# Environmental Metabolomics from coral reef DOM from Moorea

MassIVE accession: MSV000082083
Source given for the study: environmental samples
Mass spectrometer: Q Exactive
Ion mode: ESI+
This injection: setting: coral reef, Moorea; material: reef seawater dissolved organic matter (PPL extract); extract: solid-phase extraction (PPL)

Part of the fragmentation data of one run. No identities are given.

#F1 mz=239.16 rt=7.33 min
m/z                  RelativeIntensity
=========================================
105.034              100
109.101              13
163.076              88
221.154              7

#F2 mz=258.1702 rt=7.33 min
m/z                  RelativeIntensity
=========================================
111.081              23
139.076              72
151.148              7
195.138              100
223.133              29
241.144              49

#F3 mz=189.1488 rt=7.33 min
m/z                  RelativeIntensity
=========================================
75.044               58
83.086               18
97.065               66
105.070              16
115.076              100
115.112              36
119.085              20
130.077              25
143.086              16
147.080              17
161.060              16
161.096              23
171.139              33
189.149              49

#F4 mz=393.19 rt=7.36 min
m/z                  RelativeIntensity
=========================================
109.065              18
135.081              23
157.102              21
255.138              17
269.154              23
287.165              21
297.148              24
315.159              28
329.175              24
343.154              21
357.171              18
361.165              24
375.179              45
393.190              100

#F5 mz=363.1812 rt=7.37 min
m/z                  RelativeIntensity
=========================================
119.086              28
171.118              24
197.132              22
239.144              23
257.154              26
267.138              26
271.166              23
285.149              37
299.164              24
303.160              27
317.176              28
327.159              28
345.170              42
363.180              100

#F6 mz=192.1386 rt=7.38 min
m/z                  RelativeIntensity
=========================================
100.076              14
119.049              68
192.138              100

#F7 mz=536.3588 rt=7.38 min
m/z                  RelativeIntensity
=========================================
83.049               4
87.044               4
89.060               4
93.070               4
95.049               4
110.097              53
135.080              5
157.101              4
430.335              3
447.346              4
448.342              15
483.242              4
518.351              16
536.361              100

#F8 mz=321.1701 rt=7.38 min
m/z                  RelativeIntensity
=========================================
83.049               41
107.086              40
109.065              52
125.096              39
159.117              27
171.117              26
175.112              25
243.138              25
257.154              34
261.149              26
275.164              26
285.149              31
303.159              59
321.170              100

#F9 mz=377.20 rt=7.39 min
m/z                  RelativeIntensity
=========================================
119.085              19
121.101              18
157.101              19
171.117              19
211.111              20
295.167              19
299.126              18
299.162              29
313.178              23
317.143              25
345.136              24
359.146              20
359.184              43
377.194              100

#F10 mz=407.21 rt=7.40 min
m/z                  RelativeIntensity
=========================================
109.064              36
123.080              36
133.101              34
157.100              34
225.127              37
283.167              33
311.162              34
329.137              44
347.145              39
371.182              36
375.139              53
389.152              57
389.199              51
407.204              100

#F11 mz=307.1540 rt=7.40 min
m/z                  RelativeIntensity
=========================================
107.086              19
109.065              19
145.102              21
173.097              21
187.112              26
201.127              20
215.107              20
229.123              27
247.133              26
261.149              20
271.170              20
289.144              34
289.180              27
307.153              100

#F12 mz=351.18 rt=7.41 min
m/z                  RelativeIntensity
=========================================
121.102              20
123.081              21
133.101              20
145.102              20
157.102              20
159.081              22
159.117              19
171.117              27
255.140              21
273.150              30
287.166              36
315.160              28
333.171              36
351.181              100

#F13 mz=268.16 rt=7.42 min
m/z                  RelativeIntensity
=========================================
84.080               41
85.084               29
101.087              5
102.091              100
103.094              70
104.097              4
113.078              5
145.105              9
163.115              44
251.131              17
268.163              4

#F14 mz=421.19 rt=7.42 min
m/z                  RelativeIntensity
=========================================
95.085               74
105.070              78
107.086              89
119.086              75
123.081              88
133.102              77
145.102              85
241.122              78
343.156              97
357.170              100
375.181              98
385.165              77
389.159              96
403.174              98

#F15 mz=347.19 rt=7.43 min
m/z                  RelativeIntensity
=========================================
107.086              23
109.065              19
213.128              19
241.123              19
255.138              22
269.119              21
269.153              21
283.169              29
287.165              21
301.180              26
311.164              20
329.138              19
329.176              42
347.186              100

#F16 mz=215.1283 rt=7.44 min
m/z                  RelativeIntensity
=========================================
83.049               24
101.060              82
111.044              100
129.055              65
147.065              28
169.123              4
179.107              5
197.117              5
198.050              10
215.128              46

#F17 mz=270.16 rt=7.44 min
m/z                  RelativeIntensity
=========================================
75.027               5
86.087               39
87.090               7
102.091              4
103.094              12
104.097              100
105.101              21
164.118              4
165.122              32
206.155              10
207.138              5
224.166              14
235.133              10
253.140              18

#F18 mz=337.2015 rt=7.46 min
m/z                  RelativeIntensity
=========================================
97.029               31
119.086              14
151.076              39
175.112              16
189.128              15
207.138              17
217.122              15
231.138              13
235.133              86
259.133              17
291.159              14
319.154              21
319.190              14
337.201              100

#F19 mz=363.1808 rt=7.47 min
m/z                  RelativeIntensity
=========================================
107.086              18
135.081              18
159.117              22
173.133              18
197.133              19
243.139              22
257.154              19
285.149              26
299.165              31
303.160              18
317.175              25
331.154              18
345.170              50
363.180              100

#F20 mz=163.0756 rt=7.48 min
m/z                  RelativeIntensity
=========================================
105.034              100
163.076              34

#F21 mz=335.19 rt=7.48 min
m/z                  RelativeIntensity
=========================================
107.086              25
119.085              27
133.102              27
157.101              25
159.117              25
187.112              26
229.122              29
243.139              26
257.118              27
257.154              30
271.169              35
317.138              31
317.175              65
335.185              100

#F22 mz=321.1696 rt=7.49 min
m/z                  RelativeIntensity
=========================================
91.054               100
95.086               12
113.096              15
117.055              14
157.102              12
173.097              10
215.143              11
243.138              19
257.154              15
275.165              11
289.103              13
289.141              13
303.159              31
321.169              62

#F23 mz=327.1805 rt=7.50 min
m/z                  RelativeIntensity
=========================================
97.065               30
167.107              5
193.086              8
207.102              10
235.097              9
253.107              8
263.164              100
291.159              28
309.170              36
327.181              20

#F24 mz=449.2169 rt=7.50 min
m/z                  RelativeIntensity
=========================================
93.070               72
95.049               47
95.086               79
105.070              69
107.086              100
113.060              77
119.085              89
123.081              84
145.101              74
147.081              73
159.080              46
171.117              78
431.215              60
447.346              48

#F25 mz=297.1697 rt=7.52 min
m/z                  RelativeIntensity
=========================================
119.086              64
133.101              68
159.117              54
161.133              84
165.091              60
173.133              69
175.148              67
201.128              63
219.138              83
233.154              48
247.134              57
267.159              53
279.159              100
297.171              96

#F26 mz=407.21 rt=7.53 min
m/z                  RelativeIntensity
=========================================
93.070               33
95.085               26
107.086              33
109.065              32
119.086              30
161.096              26
171.118              27
177.092              27
255.138              33
283.170              25
371.187              29
375.180              36
389.198              40
407.212              100

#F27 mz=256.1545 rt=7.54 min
m/z                  RelativeIntensity
=========================================
105.034              42
117.091              9
163.076              100
239.128              7

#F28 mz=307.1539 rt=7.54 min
m/z                  RelativeIntensity
=========================================
85.065               60
109.101              29
113.060              36
145.101              29
159.117              34
173.096              34
187.112              36
215.107              44
229.122              36
247.134              45
257.118              32
289.143              44
289.180              41
307.153              100

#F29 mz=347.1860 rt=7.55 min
m/z                  RelativeIntensity
=========================================
107.086              23
131.086              18
157.102              19
171.117              19
173.096              19
195.117              17
199.112              17
269.154              27
283.170              24
287.165              20
301.180              29
311.164              22
329.175              43
347.185              100

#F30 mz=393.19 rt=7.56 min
m/z                  RelativeIntensity
=========================================
119.086              22
121.102              17
145.102              21
187.112              21
199.112              18
213.129              18
241.123              19
269.154              19
297.149              18
315.160              18
329.175              22
361.165              18
375.180              24
393.190              100

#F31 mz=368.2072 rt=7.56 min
m/z                  RelativeIntensity
=========================================
245.154              24
259.134              18
259.171              21
273.150              33
277.107              21
287.165              36
291.159              20
305.175              49
315.160              31
315.197              17
319.154              31
333.170              77
351.181              100
368.209              26

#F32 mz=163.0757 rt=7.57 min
m/z                  RelativeIntensity
=========================================
105.034              100
145.101              4
163.076              37

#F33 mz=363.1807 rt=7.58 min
m/z                  RelativeIntensity
=========================================
107.086              20
119.086              21
121.101              19
229.121              18
253.098              19
257.154              23
281.092              31
285.150              29
299.167              24
303.160              21
313.116              36
327.161              23
345.171              41
363.181              100

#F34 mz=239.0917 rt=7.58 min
m/z                  RelativeIntensity
=========================================
105.034              100
117.055              42
149.060              86

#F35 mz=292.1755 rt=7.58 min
m/z                  RelativeIntensity
=========================================
81.070               13
99.081               64
103.039              17
109.065              15
117.055              85
135.065              40
141.091              100

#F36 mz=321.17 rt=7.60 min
m/z                  RelativeIntensity
=========================================
119.086              18
121.101              26
133.102              18
145.101              19
161.097              19
179.107              22
215.108              22
243.139              20
257.153              26
261.148              19
275.164              22
285.149              23
303.159              48
321.169              100

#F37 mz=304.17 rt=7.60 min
m/z                  RelativeIntensity
=========================================
175.016              100
231.078              95
287.141              13

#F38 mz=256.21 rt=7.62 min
m/z                  RelativeIntensity
=========================================
105.034              61
117.055              60
149.060              100
256.206              10

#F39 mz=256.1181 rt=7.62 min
m/z                  RelativeIntensity
=========================================
105.034              59
117.055              60
149.060              100
239.092              4

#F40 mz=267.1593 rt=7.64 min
m/z                  RelativeIntensity
=========================================
97.065               27
119.086              20
123.081              18
161.096              20
175.112              21
188.137              27
189.128              30
193.123              33
207.138              79
217.123              46
235.133              84
249.149              27
250.165              20
267.160              100

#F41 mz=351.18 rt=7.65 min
m/z                  RelativeIntensity
=========================================
95.086               30
109.065              28
119.086              26
123.080              28
135.080              28
145.101              25
159.117              26
175.112              30
273.149              40
301.144              26
315.159              32
333.170              46
333.207              25
351.180              100

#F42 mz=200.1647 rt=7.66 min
m/z                  RelativeIntensity
=========================================
81.070               97
85.065               51
91.054               11
95.086               92
99.081               9
105.070              11
119.086              16
121.101              12
123.117              17
128.951              16
147.117              59
165.128              44
183.138              21
200.165              100

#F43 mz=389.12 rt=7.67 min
m/z                  RelativeIntensity
=========================================
199.124              5
200.095              6
213.103              6
227.119              16
241.098              7
255.113              85
283.108              49
287.139              100
297.123              6
315.134              25
329.150              35
357.145              15
361.176              40
389.120              6

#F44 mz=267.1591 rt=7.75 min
m/z                  RelativeIntensity
=========================================
93.070               18
97.065               24
119.086              17
123.080              18
175.112              17
189.128              28
193.123              31
207.138              85
217.123              50
231.139              16
235.133              81
235.172              24
249.148              32
267.159              100

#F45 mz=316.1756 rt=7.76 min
m/z                  RelativeIntensity
=========================================
87.044               9
93.070               5
117.055              100
121.065              28
165.091              14
299.149              5

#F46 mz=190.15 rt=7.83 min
m/z                  RelativeIntensity
=========================================
99.090               2
100.102              2
101.106              3
113.106              5
114.109              4
128.125              4
129.128              2
143.144              17
144.147              3
145.096              2
149.023              2
154.132              5
172.142              17
190.153              100

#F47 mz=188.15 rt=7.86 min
m/z                  RelativeIntensity
=========================================
99.099               2
100.102              2
111.099              2
112.102              5
113.106              2
126.118              2
127.121              3
129.073              2
130.077              2
141.137              12
142.141              7
152.125              5
170.136              18
188.146              100

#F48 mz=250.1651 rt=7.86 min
m/z                  RelativeIntensity
=========================================
83.086               67
111.081              100
143.107              9
201.112              20
219.123              7
233.138              4

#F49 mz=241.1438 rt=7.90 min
m/z                  RelativeIntensity
=========================================
107.086              6
121.101              6
123.080              10
131.086              11
149.096              7
159.081              8
163.112              7
167.107              23
177.091              12
191.107              42
209.118              100
241.144              6

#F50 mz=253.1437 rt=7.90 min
m/z                  RelativeIntensity
=========================================
85.065               27
107.086              37
113.060              37
119.086              27
133.101              30
141.055              40
147.117              30
175.112              40
193.123              28
207.138              39
221.118              100
235.133              30
235.169              30
253.144              59

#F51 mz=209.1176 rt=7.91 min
m/z                  RelativeIntensity
=========================================
84.960               30
93.070               13
107.086              23
121.101              24
123.081              25
131.086              28
135.081              18
149.096              30
159.081              14
163.112              35
167.107              38
177.091              25
191.107              100
209.117              97

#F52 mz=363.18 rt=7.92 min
m/z                  RelativeIntensity
=========================================
81.070               19
95.086               21
107.086              19
133.101              22
145.101              19
197.133              19
257.153              20
285.149              24
299.164              24
303.160              20
317.175              18
331.156              25
345.170              38
363.179              100

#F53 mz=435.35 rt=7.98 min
m/z                  RelativeIntensity
=========================================
86.087               70
100.102              56
101.106              68
107.086              61
128.125              62
183.166              55
257.257              98
319.286              68
331.287              60
333.302              77
351.312              70
367.308              66
369.322              100
417.188              58

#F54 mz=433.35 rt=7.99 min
m/z                  RelativeIntensity
=========================================
93.070               93
95.049               49
99.044               50
107.085              98
109.065              78
119.086              81
133.101              48
135.081              74
145.101              47
157.102              90
173.097              84
180.066              97
180.102              85
415.213              100

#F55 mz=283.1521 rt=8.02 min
m/z                  RelativeIntensity
=========================================
107.086              8
123.080              7
133.102              8
145.101              9
149.096              7
159.117              8
163.112              10
191.107              12
205.123              12
209.117              11
233.117              11
265.143              9
265.179              8
283.152              100

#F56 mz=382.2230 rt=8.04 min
m/z                  RelativeIntensity
=========================================
101.060              9
125.060              6
139.076              7
147.117              8
195.138              8
217.123              9
273.185              19
283.169              8
291.195              17
301.180              26
319.190              18
329.175              7
347.186              100
365.197              53

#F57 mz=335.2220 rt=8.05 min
m/z                  RelativeIntensity
=========================================
95.086               27
119.086              19
159.117              21
167.071              19
171.117              20
173.133              34
205.123              30
217.123              25
219.138              30
243.138              44
299.200              45
305.211              59
317.211              100
335.222              58

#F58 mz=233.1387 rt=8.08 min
m/z                  RelativeIntensity
=========================================
83.086               100
111.081              74
143.107              11

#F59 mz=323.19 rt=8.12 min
m/z                  RelativeIntensity
=========================================
95.086               42
107.086              48
119.085              57
121.101              48
145.101              47
157.101              64
227.144              44
231.103              42
245.118              57
245.154              79
273.149              79
287.165              50
291.159              59
305.175              100

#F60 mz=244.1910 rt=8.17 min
m/z                  RelativeIntensity
=========================================
86.060               100
100.076              7
109.101              4
118.086              73
127.112              4
133.102              6
171.138              17
173.133              8
191.143              6
209.154              22
212.165              10
226.181              4
227.165              12

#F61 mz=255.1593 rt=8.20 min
m/z                  RelativeIntensity
=========================================
95.085               22
97.065               25
107.086              20
123.081              22
135.081              26
181.086              59
181.122              22
195.102              19
199.097              100
209.153              19
214.121              23
223.133              26
237.148              29
255.160              63

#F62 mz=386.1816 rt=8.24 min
m/z                  RelativeIntensity
=========================================
117.055              100
149.024              42
163.039              66
167.034              8
193.050              59
207.065              19
235.097              6
253.107              77
279.123              64
283.081              81
351.143              6
369.154              6

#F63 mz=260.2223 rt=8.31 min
m/z                  RelativeIntensity
=========================================
88.076               50
106.086              100
165.128              4
193.123              7
199.169              28

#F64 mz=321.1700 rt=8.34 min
m/z                  RelativeIntensity
=========================================
107.086              23
109.065              23
119.086              25
159.118              24
201.128              22
215.143              20
229.122              20
243.139              30
257.153              22
261.148              22
289.145              23
303.160              38
303.196              28
321.170              100

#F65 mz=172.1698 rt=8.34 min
m/z                  RelativeIntensity
=========================================
116.107              18
130.159              18
172.170              100

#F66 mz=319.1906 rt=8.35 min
m/z                  RelativeIntensity
=========================================
93.070               22
95.086               26
119.086              21
121.101              27
145.042              21
145.102              49
157.102              23
163.112              36
181.122              22
213.127              20
277.125              28
283.170              38
301.180              85
319.190              100

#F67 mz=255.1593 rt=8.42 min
m/z                  RelativeIntensity
=========================================
95.086               5
109.101              16
125.096              5
135.081              4
137.096              6
139.076              13
149.133              11
151.148              12
167.143              9
191.143              5
195.138              100
255.160              9

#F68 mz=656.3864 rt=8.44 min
m/z                  RelativeIntensity
=========================================
87.044               6
89.060               27
99.044               100
133.086              21
177.112              6
357.191              14
435.256              5

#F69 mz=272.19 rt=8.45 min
m/z                  RelativeIntensity
=========================================
109.101              7
139.075              5
149.133              5
151.148              4
195.138              100
255.159              61

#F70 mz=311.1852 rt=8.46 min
m/z                  RelativeIntensity
=========================================
99.081               5
139.112              10
167.107              51
185.117              6
209.117              20
237.112              11
265.180              100
293.175              99
311.186              19

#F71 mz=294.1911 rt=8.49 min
m/z                  RelativeIntensity
=========================================
83.086               15
111.081              6
117.055              100
143.107              39

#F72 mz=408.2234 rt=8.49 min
m/z                  RelativeIntensity
=========================================
83.049               4
111.044              21
115.075              12
129.055              5
143.070              14
155.070              23
161.081              10
187.097              100
217.107              4
249.133              5

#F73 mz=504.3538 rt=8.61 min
m/z                  RelativeIntensity
=========================================
87.044               11
89.060               100
93.070               21
99.044               11
121.065              73
129.128              19
133.065              20
133.086              65
165.091              34
175.112              32
177.112              25
231.175              20
275.202              29
359.206              20

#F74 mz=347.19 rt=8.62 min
m/z                  RelativeIntensity
=========================================
93.070               14
107.086              15
109.102              12
119.086              13
135.081              13
145.101              17
157.102              15
159.117              17
205.123              13
269.155              17
287.165              14
301.177              15
329.176              23
347.186              100

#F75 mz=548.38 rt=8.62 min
m/z                  RelativeIntensity
=========================================
87.044               14
89.060               100
111.117              25
121.065              69
129.128              15
133.065              22
133.086              80
165.091              36
175.112              38
177.113              26
209.117              12
231.175              22
275.201              35
403.232              14

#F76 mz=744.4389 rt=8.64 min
m/z                  RelativeIntensity
=========================================
89.060               16
99.044               100
133.086              17
274.276              4

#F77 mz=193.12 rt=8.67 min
m/z                  RelativeIntensity
=========================================
119.049              8
120.053              14
137.060              41
193.123              100

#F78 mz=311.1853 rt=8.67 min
m/z                  RelativeIntensity
=========================================
135.044              26
153.055              100
165.091              42
191.107              27
193.086              25
209.118              29
219.102              27
225.112              60
237.112              60
255.123              82
265.180              23
275.165              25
293.175              28
311.185              37

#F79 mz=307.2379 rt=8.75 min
m/z                  RelativeIntensity
=========================================
261.233              20
289.228              100
307.238              57

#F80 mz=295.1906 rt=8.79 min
m/z                  RelativeIntensity
=========================================
83.086               27
101.023              47
123.044              25
133.101              37
137.060              51
165.055              53
175.112              33
179.107              48
183.066              37
193.123              100
221.118              74
239.128              51
249.185              27
267.196              82

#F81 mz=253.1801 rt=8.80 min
m/z                  RelativeIntensity
=========================================
85.065               40
95.086               40
107.086              62
109.101              39
119.086              62
121.101              62
125.096              40
133.101              62
137.097              36
159.117              53
175.148              48
179.107              43
217.159              100
235.169              95

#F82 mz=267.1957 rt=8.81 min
m/z                  RelativeIntensity
=========================================
83.086               12
97.101               26
101.023              43
111.117              12
119.086              23
133.101              27
137.096              14
151.112              20
161.096              12
179.107              36
193.123              32
197.118              20
211.133              12
267.195              100

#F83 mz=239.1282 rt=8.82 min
m/z                  RelativeIntensity
=========================================
105.034              67
119.086              61
121.101              48
123.081              52
133.101              95
147.117              44
153.055              79
161.133              43
163.076              44
165.055              65
179.107              83
193.123              60
221.118              100
239.127              74

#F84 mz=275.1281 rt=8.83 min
m/z                  RelativeIntensity
=========================================
93.070               17
95.049               24
105.034              100
119.086              43
121.065              47
123.044              21
173.097              27
187.112              15
201.091              18
215.106              36
229.123              27
243.102              63
257.154              16
275.129              21

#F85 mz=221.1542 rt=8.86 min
m/z                  RelativeIntensity
=========================================
90.977               25
95.049               60
95.086               29
107.086              21
119.086              34
133.101              28
147.117              30
161.096              36
161.133              26
175.149              26
185.133              22
203.106              20
203.143              44
221.154              100

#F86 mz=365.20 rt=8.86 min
m/z                  RelativeIntensity
=========================================
93.070               32
109.065              36
109.101              27
119.086              31
121.101              25
147.117              22
157.101              22
185.134              23
199.112              21
273.185              22
287.165              30
301.180              23
333.170              30
365.195              100

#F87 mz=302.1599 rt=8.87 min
m/z                  RelativeIntensity
=========================================
127.076              8
137.096              6
141.055              6
165.091              100
179.107              10
181.123              6
193.086              9
197.118              7
211.097              7
225.113              73
253.108              6
267.123              5
271.118              13
285.133              46

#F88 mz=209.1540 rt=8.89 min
m/z                  RelativeIntensity
=========================================
81.070               34
84.960               30
85.065               25
95.086               85
97.065               24
105.070              31
107.086              100
121.101              22
131.086              31
133.101              77
151.112              35
173.133              50
191.143              34
209.154              34

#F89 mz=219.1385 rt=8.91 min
m/z                  RelativeIntensity
=========================================
81.070               3
119.086              3
131.086              6
133.102              2
135.081              3
145.101              6
159.080              4
159.117              6
163.076              14
173.133              7
177.092              3
191.144              3
201.127              4
219.139              100

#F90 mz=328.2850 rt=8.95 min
m/z                  RelativeIntensity
=========================================
109.101              7
142.159              12
154.123              30
186.149              100
310.253              4

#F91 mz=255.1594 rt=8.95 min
m/z                  RelativeIntensity
=========================================
107.086              71
111.044              61
113.060              71
121.101              25
125.096              34
137.096              40
153.091              39
163.112              26
179.107              55
181.087              48
195.138              28
199.096              39
223.133              25
255.160              100
